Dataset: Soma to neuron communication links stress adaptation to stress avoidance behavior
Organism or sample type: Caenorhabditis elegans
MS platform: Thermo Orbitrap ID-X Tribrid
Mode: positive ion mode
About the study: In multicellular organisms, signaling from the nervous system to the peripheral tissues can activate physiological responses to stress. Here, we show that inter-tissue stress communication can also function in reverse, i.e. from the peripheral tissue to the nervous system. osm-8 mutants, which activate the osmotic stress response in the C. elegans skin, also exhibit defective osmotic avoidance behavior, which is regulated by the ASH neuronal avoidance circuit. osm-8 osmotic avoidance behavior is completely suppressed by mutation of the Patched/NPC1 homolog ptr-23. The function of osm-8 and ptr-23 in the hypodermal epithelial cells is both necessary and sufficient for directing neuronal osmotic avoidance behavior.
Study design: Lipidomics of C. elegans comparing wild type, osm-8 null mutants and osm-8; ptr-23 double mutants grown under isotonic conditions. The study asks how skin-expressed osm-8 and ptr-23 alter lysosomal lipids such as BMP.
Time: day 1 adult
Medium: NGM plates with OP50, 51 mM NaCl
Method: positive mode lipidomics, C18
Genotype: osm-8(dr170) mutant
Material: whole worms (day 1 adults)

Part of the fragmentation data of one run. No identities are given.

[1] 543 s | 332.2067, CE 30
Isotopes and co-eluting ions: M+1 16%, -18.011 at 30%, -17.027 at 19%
60.0810;0.44 88.1119;1.00 101.9293;0.41 169.0856;0.60

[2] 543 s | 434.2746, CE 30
52.2673;0.19 76.6009;0.19 88.1118;1.00 132.4194;0.22 254.6331;0.20

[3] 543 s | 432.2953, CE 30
59.0607;0.21 88.1120;1.00 137.0953;0.24 161.9973;0.18

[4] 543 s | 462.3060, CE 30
59.0601;0.40 88.1120;1.00 89.0873;0.26 102.1279;0.38 135.0430;0.29 157.8706;0.30 197.0266;0.30 235.2156;0.28 295.2228;0.27

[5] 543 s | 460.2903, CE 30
88.1122;0.79 102.1275;0.40 119.0853;0.71 159.0658;1.00 383.3170;0.43

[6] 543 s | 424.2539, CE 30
89.0599;0.92 129.8817;1.00 133.0861;0.83 296.2168;0.77 415.3570;0.90

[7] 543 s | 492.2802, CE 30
59.0604;0.75 87.0629;0.40 88.1121;0.64 101.0595;0.44 102.1277;1.00 150.9555;0.40 169.0866;0.58

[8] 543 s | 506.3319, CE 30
88.1122;1.00 123.0806;0.40 193.9471;0.32 270.6994;0.31 335.6580;0.26

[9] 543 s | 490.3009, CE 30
59.0604;0.36 88.1121;1.00 97.0647;0.29 323.2764;0.28

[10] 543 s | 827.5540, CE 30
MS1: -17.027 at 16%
91.0546;0.23 95.0851;0.25 146.9814;0.50 184.0741;1.00 327.2908;0.29 353.3070;0.26 611.5107;0.37 623.5187;0.29 638.5232;0.70 645.4845;0.78 769.4651;0.40

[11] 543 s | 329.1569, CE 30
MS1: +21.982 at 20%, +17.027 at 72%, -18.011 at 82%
50.6933;0.94 54.3103;0.78 76.8803;0.94 110.4070;0.89 137.3627;0.78 261.2467;1.00

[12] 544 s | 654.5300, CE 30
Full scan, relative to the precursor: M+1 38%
84.0989;0.23 102.0910;0.46 123.1171;0.56 241.9483;0.24 258.2059;0.25 440.4093;1.00 654.5300;0.82

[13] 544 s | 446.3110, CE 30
88.1121;1.00 102.1276;0.26 216.8419;0.19 301.3702;0.22

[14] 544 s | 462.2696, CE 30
59.0606;0.33 62.9791;0.32 84.9799;0.34 88.1122;1.00 97.0645;0.37 102.1277;0.71 239.0246;0.30

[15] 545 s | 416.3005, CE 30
59.0603;0.32 88.1119;1.00 102.1283;0.34 107.8840;0.33 133.0857;0.32 312.0403;0.32

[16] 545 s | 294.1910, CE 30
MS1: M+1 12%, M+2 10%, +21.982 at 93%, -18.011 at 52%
118.6374;0.92 150.9040;0.93 152.3678;0.93 236.5045;1.00

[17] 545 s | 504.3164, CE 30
59.0604;0.36 88.1120;1.00 102.1271;0.40

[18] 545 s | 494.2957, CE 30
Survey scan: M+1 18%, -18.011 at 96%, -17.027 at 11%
59.0603;1.00 163.9849;0.93 252.0378;0.89 341.6721;0.93

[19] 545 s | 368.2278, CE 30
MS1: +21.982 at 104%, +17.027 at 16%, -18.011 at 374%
56.8848;0.95 73.5987;1.00

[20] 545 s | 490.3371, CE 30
59.0604;0.43 62.4071;0.23 88.1121;1.00 113.0596;0.28 192.3073;0.25

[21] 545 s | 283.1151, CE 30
51.0642;0.90 62.0000;0.97 65.0166;0.83 104.9926;1.00

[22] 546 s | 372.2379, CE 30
83.5332;0.26 88.1122;1.00 99.7059;0.24 136.7639;0.24 214.1199;0.27

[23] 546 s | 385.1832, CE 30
88.1121;1.00 97.0650;0.77 109.0650;0.91 113.0583;0.48 158.1801;0.40

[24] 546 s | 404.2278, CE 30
59.0603;0.47 88.1119;1.00 164.0606;0.26 311.9736;0.31

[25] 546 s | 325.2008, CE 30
64.3205;1.00 117.6720;0.92 149.4722;0.84 190.7924;0.90

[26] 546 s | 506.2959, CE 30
59.0603;0.27 88.1120;1.00 320.6440;0.31 471.4725;0.26

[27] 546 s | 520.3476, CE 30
59.9631;0.33 88.1121;1.00 88.9133;0.38 95.0610;0.35 102.1276;0.61 148.8450;0.37

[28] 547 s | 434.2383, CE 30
59.0602;0.58 74.0961;0.49 88.1124;1.00 123.0804;0.53

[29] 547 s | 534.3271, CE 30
59.0603;1.00 70.0725;0.57 88.1121;0.70 295.8585;0.54 376.2178;0.60

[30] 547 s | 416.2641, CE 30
53.1172;0.17 59.0603;0.21 69.5796;0.18 88.1119;1.00 316.4238;0.20
